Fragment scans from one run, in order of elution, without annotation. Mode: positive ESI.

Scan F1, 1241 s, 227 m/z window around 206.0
-----
m_z 100.1156 abundance 100,
m_z 107.0504 abundance 28,
m_z 78.9992 abundance 28,
m_z 62.9820 abundance 22,
m_z 95.0535 abundance 18,
m_z 55.0546 abundance 18,
m_z 98.9876 abundance 13,
m_z 83.0931 abundance 9,
m_z 79.0591 abundance 9,
m_z 53.0390 abundance 8
-----

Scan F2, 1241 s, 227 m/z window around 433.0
-----
m_z 107.0505 abundance 100,
m_z 149.0599 abundance 44,
m_z 167.0704 abundance 32,
m_z 419.3522 abundance 23,
m_z 55.0546 abundance 17,
m_z 100.1156 abundance 15,
m_z 57.0702 abundance 12,
m_z 163.1118 abundance 12,
m_z 108.0538 abundance 7,
m_z 420.3556 abundance 6
-----

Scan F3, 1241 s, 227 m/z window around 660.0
-----
m_z 107.0504 abundance 100,
m_z 553.4594 abundance 57,
m_z 167.0704 abundance 48,
m_z 419.3521 abundance 43,
m_z 149.0598 abundance 41,
m_z 100.1156 abundance 36,
m_z 554.4628 abundance 23,
m_z 57.0702 abundance 21,
m_z 182.1541 abundance 20,
m_z 163.1118 abundance 17
-----

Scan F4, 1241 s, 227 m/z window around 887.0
-----
m_z 103.0779 abundance 100,
m_z 128.9537 abundance 96,
m_z 117.0912 abundance 89,
m_z 115.0756 abundance 75,
m_z 89.0659 abundance 72,
m_z 101.0622 abundance 70,
m_z 95.0900 abundance 67,
m_z 91.0627 abundance 64,
m_z 81.0774 abundance 61,
m_z 87.0501 abundance 59
-----

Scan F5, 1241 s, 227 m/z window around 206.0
-----
m_z 100.1156 abundance 100,
m_z 107.0505 abundance 29,
m_z 78.9992 abundance 25,
m_z 55.0546 abundance 20,
m_z 95.0536 abundance 19,
m_z 62.9820 abundance 18,
m_z 98.9876 abundance 13,
m_z 83.0931 abundance 10,
m_z 53.0390 abundance 9,
m_z 79.0591 abundance 9
-----

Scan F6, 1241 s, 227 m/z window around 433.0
-----
m_z 107.0505 abundance 100,
m_z 149.0599 abundance 47,
m_z 167.0704 abundance 35,
m_z 419.3521 abundance 24,
m_z 55.0546 abundance 19,
m_z 100.1156 abundance 15,
m_z 57.0702 abundance 14,
m_z 163.1118 abundance 12,
m_z 108.0538 abundance 8,
m_z 420.3555 abundance 7
-----

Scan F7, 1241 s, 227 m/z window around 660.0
-----
m_z 107.0505 abundance 100,
m_z 167.0704 abundance 61,
m_z 553.4595 abundance 58,
m_z 419.3521 abundance 52,
m_z 149.0599 abundance 47,
m_z 100.1156 abundance 35,
m_z 554.4629 abundance 23,
m_z 57.0702 abundance 21,
m_z 182.1541 abundance 18,
m_z 163.1118 abundance 16
-----

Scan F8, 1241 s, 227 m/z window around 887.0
-----
m_z 103.0779 abundance 100,
m_z 117.0913 abundance 90,
m_z 128.9538 abundance 88,
m_z 115.0756 abundance 77,
m_z 101.0623 abundance 76,
m_z 89.0660 abundance 72,
m_z 95.0900 abundance 68,
m_z 81.0774 abundance 67,
m_z 91.0627 abundance 64,
m_z 87.0502 abundance 59
-----

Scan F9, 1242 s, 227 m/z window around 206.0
-----
m_z 100.1156 abundance 100,
m_z 107.0505 abundance 30,
m_z 78.9992 abundance 27,
m_z 62.9820 abundance 20,
m_z 95.0535 abundance 20,
m_z 55.0546 abundance 17,
m_z 98.9877 abundance 15,
m_z 83.0931 abundance 9,
m_z 79.0591 abundance 9,
m_z 53.0390 abundance 8
-----

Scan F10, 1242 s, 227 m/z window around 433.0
-----
m_z 107.0504 abundance 100,
m_z 149.0598 abundance 43,
m_z 167.0704 abundance 32,
m_z 419.3521 abundance 24,
m_z 55.0546 abundance 17,
m_z 100.1156 abundance 15,
m_z 57.0702 abundance 13,
m_z 163.1118 abundance 11,
m_z 108.0538 abundance 7,
m_z 420.3553 abundance 6
-----

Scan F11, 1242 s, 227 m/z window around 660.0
-----
m_z 107.0505 abundance 100,
m_z 553.4594 abundance 65,
m_z 167.0704 abundance 55,
m_z 419.3521 abundance 48,
m_z 149.0599 abundance 43,
m_z 100.1156 abundance 32,
m_z 554.4629 abundance 24,
m_z 57.0702 abundance 20,
m_z 163.1118 abundance 17,
m_z 182.1541 abundance 16
-----

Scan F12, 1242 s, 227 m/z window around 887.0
-----
m_z 103.0779 abundance 100,
m_z 128.9537 abundance 91,
m_z 117.0912 abundance 87,
m_z 115.0756 abundance 76,
m_z 101.0622 abundance 75,
m_z 95.0900 abundance 73,
m_z 89.0659 abundance 71,
m_z 81.0774 abundance 68,
m_z 91.0627 abundance 65,
m_z 167.0557 abundance 63
-----

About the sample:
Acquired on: Q Exactive HF-X
Run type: blank
Method: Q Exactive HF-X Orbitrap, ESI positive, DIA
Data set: MCOH LC-Orbitrap HRMS ESI+ POC Dataset
